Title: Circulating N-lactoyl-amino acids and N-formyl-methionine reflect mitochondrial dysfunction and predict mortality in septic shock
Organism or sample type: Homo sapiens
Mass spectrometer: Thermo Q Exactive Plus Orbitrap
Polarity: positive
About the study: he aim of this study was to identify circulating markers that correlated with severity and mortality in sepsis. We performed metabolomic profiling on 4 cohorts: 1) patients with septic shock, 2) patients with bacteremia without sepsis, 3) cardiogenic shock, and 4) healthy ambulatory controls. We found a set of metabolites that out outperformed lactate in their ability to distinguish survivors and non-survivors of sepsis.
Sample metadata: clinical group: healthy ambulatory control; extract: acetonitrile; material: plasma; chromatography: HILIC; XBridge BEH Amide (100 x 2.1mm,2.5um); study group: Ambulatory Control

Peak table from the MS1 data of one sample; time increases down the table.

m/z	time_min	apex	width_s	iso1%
450.176	3.85	2.7e5	7	28
104.071	3.85	2.7e5	29	-
337.142	3.85	2.3e5	10	-
112.039	3.85	2.1e5	6	-
220.108	3.85	1.9e5	8	-
299.139	3.85	1.7e5	12	30
166.073	3.85	1.4e5	6	-
198.862	3.85	1.2e5	7	-
408.180	3.85	1.1e5	12	-
89.035	3.85	1.0e5	10	-
203.082	3.85	9.4e4	11	-
176.074	3.85	8.3e4	5	-
277.208	3.85	7.5e4	8	-
343.006	3.85	7.1e4	10	-
345.997	3.85	6.6e4	5	-
314.779	3.85	6.3e4	7	-
272.794	3.85	6.0e4	5	-
189.069	3.85	5.9e4	6	-
316.776	3.85	5.2e4	5	-
222.076	3.85	5.2e4	7	-
345.003	3.85	5.0e4	7	-
279.159	3.85	4.9e4	22	-
163.053	3.85	4.8e4	17	-
239.106	3.85	4.3e4	27	-
80.948	3.87	9.8e5	10	-
300.057	3.87	7.2e5	5	-
206.117	3.87	4.7e5	6	-
257.226	3.87	4.5e5	5	-
82.945	3.87	3.4e5	13	-
302.196	3.87	2.9e5	11	17
172.056	3.87	2.9e5	11	-
96.922	3.87	2.9e5	12	-
298.115	3.87	2.0e5	6	-
99.055	3.87	1.9e5	88	-
256.821	3.87	1.4e5	8	-
144.982	3.87	1.3e5	21	-
271.075	3.87	1.3e5	7	-
196.865	3.87	1.2e5	12	-
138.906	3.87	1.2e5	7	-
254.824	3.87	1.1e5	6	-
149.027	3.87	1.1e5	6	-
347.170	3.87	9.4e4	7	-
112.896	3.87	9.3e4	11	-
98.919	3.87	8.8e4	13	-
220.119	3.87	8.6e4	8	-
716.026	3.87	8.5e4	5	-
153.128	3.87	7.9e4	16	-
718.022	3.87	7.7e4	6	-
358.110	3.87	7.5e4	7	-
535.287	3.87	7.2e4	7	-
140.904	3.87	7.1e4	12	-
92.037	3.87	6.9e4	76	-
152.043	3.87	6.6e4	6	-
760.582	3.87	4.7e4	11	-
147.027	3.87	4.6e4	10	-
471.183	3.89	5.1e5	5	-
310.165	3.89	3.7e5	6	22
173.371	3.89	1.9e5	5	-
170.909	3.89	1.8e5	5	-
436.244	3.89	1.5e5	5	-
245.095	3.89	1.4e5	6	-
81.070	3.89	1.3e5	8	-
110.096	3.89	1.3e5	8	-
112.112	3.89	1.1e5	7	-
322.039	3.89	8.7e4	6	-
369.152	3.89	5.6e4	7	-
228.232	3.89	4.8e4	38	-
79.054	3.89	4.6e4	6	-
87.055	3.89	4.6e4	39	-
115.087	3.89	4.5e4	30	-
127.087	3.89	4.3e4	39	-
208.072	3.91	1.2e6	6	11
173.130	3.91	1.1e6	8	-
109.101	3.91	9.4e5	8	10
155.107	3.91	9.2e5	8	10
235.142	3.91	5.5e5	7	12
93.070	3.91	4.5e5	8	-
162.076	3.91	3.5e5	6	-
230.053	3.91	2.4e5	5	-
125.071	3.91	1.8e5	54	-
379.197	3.91	1.7e5	4	-
508.268	3.91	1.5e5	6	-
252.074	3.91	1.5e5	6	-
312.029	3.91	1.4e5	6	-
285.192	3.91	1.3e5	6	-
445.181	3.91	1.3e5	5	-
347.988	3.91	1.1e5	6	-
535.268	3.91	8.7e4	6	-
136.051	3.91	6.1e4	4	-
196.133	3.91	5.9e4	8	-
117.070	3.91	5.3e4	7	-
414.259	3.91	4.8e4	8	-
162.058	3.93	1.1e6	8	6
230.186	3.93	7.8e5	7	10
365.241	3.93	7.7e5	6	19
216.097	3.93	6.6e5	7	7
145.032	3.93	6.6e5	17	-
224.128	3.93	2.9e5	6	-
332.014	3.93	2.6e5	7	-
186.112	3.93	2.5e5	8	-
